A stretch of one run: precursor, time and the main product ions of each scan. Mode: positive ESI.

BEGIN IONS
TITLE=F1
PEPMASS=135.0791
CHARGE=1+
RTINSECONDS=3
56.0374 2
67.0421 1
68.0373 2
83.0242 2
84.0320 10
93.0448 100
94.0526 91
95.0557 3
95.0605 3
135.0793 57
END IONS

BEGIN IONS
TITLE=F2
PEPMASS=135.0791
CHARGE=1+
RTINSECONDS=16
56.0374 1
67.0420 1
68.0372 2
83.0242 3
84.0320 9
93.0448 100
94.0527 92
95.0557 2
95.0606 3
135.0793 57
END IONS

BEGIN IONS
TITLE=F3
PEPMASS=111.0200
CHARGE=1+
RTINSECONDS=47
55.0548 2
56.9653 3
57.9353 3
59.9307 12
61.0111 6
61.9282 4
62.9904 22
64.9861 4
69.0451 1
69.9344 3
70.0656 2
70.9422 11
72.9372 3
76.9986 2
77.9991 6
78.0137 21
78.9994 2
79.0173 1
79.0215 2
80.0095 4
86.0037 13
87.0043 69
88.0044 100
88.9524 4
89.0021 25
90.9477 2
95.0090 4
96.0097 7
97.0097 57
98.0073 12
98.9614 2
100.0008 5
100.9569 3
101.0052 6
106.0150 2
108.0166 6
END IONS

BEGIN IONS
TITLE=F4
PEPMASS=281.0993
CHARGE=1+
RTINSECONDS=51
58.0312 1
61.0109 1
79.0215 2
84.9597 23
102.9701 2
113.0595 1
141.0160 1
162.9739 26
180.9845 57
198.9953 3
201.0420 1
206.0553 14
215.1682 1
220.9766 1
221.0834 2
240.9877 3
281.0994 100
END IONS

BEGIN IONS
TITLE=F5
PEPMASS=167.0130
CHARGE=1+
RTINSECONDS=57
56.9654 1
61.0111 2
73.0287 2
78.0137 2
79.0215 3
84.9599 100
88.9527 7
102.9704 20
106.9632 2
116.9662 1
120.9810 8
121.0286 12
125.9865 2
134.9198 5
142.9673 3
143.9969 5
149.0601 6
150.9513 1
152.9308 3
157.0113 8
END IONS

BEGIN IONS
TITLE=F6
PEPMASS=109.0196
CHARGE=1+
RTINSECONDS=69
56.9653 9
62.0189 3
62.9904 1
63.9982 3
71.9297 1
72.9374 1
74.9755 1
76.9985 21
77.9988 1
79.0215 7
86.0037 100
87.0044 25
89.9999 1
95.0089 37
96.0097 3
99.0050 1
104.0142 1
END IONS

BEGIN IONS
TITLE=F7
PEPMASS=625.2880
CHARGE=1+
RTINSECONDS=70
89.0624 6
120.0222 6
155.0491 8
163.0409 8
177.0360 7
195.0816 7
197.0603 9
211.0766 27
213.0924 22
225.0561 27
229.0878 7
239.0705 100
241.0857 9
243.0668 32
249.1132 36
257.0814 94
267.1025 7
295.0968 10
361.2662 7
366.1371 8
625.2933 68
END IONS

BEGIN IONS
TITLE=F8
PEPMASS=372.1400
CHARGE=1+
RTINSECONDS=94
51.9711 3
89.0601 4
102.0450 4
106.0624 3
116.0712 4
149.0601 5
163.0397 7
188.0704 44
189.0787 46
190.0871 20
191.0698 4
227.0326 4
233.0636 4
237.0077 4
247.0754 7
263.0713 4
275.0702 15
278.1181 8
293.0804 6
297.0458 4
303.2870 4
321.1002 9
336.1226 100
337.1273 9
354.1349 59
355.1360 4
372.1430 31
END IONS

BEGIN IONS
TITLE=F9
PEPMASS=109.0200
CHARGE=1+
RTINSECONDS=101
56.9653 10
62.0189 2
62.9903 1
63.9982 3
67.0547 2
67.9935 1
72.9375 2
74.9757 2
76.9985 18
77.9993 4
79.0215 7
86.0037 100
87.0043 49
90.9477 1
92.0036 1
95.0089 40
96.0098 4
99.0051 1
104.0141 1
105.0033 1
END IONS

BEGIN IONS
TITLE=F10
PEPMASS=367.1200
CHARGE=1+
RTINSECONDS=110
89.1073 1
149.0597 2
176.0709 2
189.0774 1
190.0862 9
249.0553 3
261.0547 1
277.0207 1
277.0493 9
279.0643 1
289.0497 2
307.0596 33
319.0598 3
325.0713 1
349.1049 10
350.1063 2
367.1156 100
END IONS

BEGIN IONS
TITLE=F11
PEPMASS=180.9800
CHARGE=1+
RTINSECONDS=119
56.9654 3
61.0112 9
67.0393 1
79.0542 2
81.0700 1
84.9598 100
97.9918 2
98.9753 11
102.9702 19
107.0857 2
111.9687 13
116.9862 12
120.9812 7
121.0651 4
121.1021 2
129.9791 6
134.9965 11
135.0443 3
135.0806 3
139.0171 2
139.9824 2
152.1071 45
153.1107 7
157.0112 15
157.9733 2
157.9930 3
158.9763 3
159.0066 30
162.9734 17
163.0393 18
164.0707 10
174.9850 13
176.9809 10
END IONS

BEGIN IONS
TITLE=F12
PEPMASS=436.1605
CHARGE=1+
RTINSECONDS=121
85.0286 10
85.9774 1
97.0286 2
109.1011 1
127.0394 5
137.0235 11
145.0498 2
147.0442 7
149.0228 1
155.1068 3
163.0393 5
204.9651 1
239.0708 1
257.0809 100
258.0844 9
273.0754 9
274.0789 2
303.0511 3
308.2675 1
349.0600 1
END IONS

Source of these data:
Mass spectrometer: Q-Exactive plus
Run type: standard
Method: MS1 resolution 35K, TOP4
Dose: concentration level 1
Material: NIH standard mixture
Study: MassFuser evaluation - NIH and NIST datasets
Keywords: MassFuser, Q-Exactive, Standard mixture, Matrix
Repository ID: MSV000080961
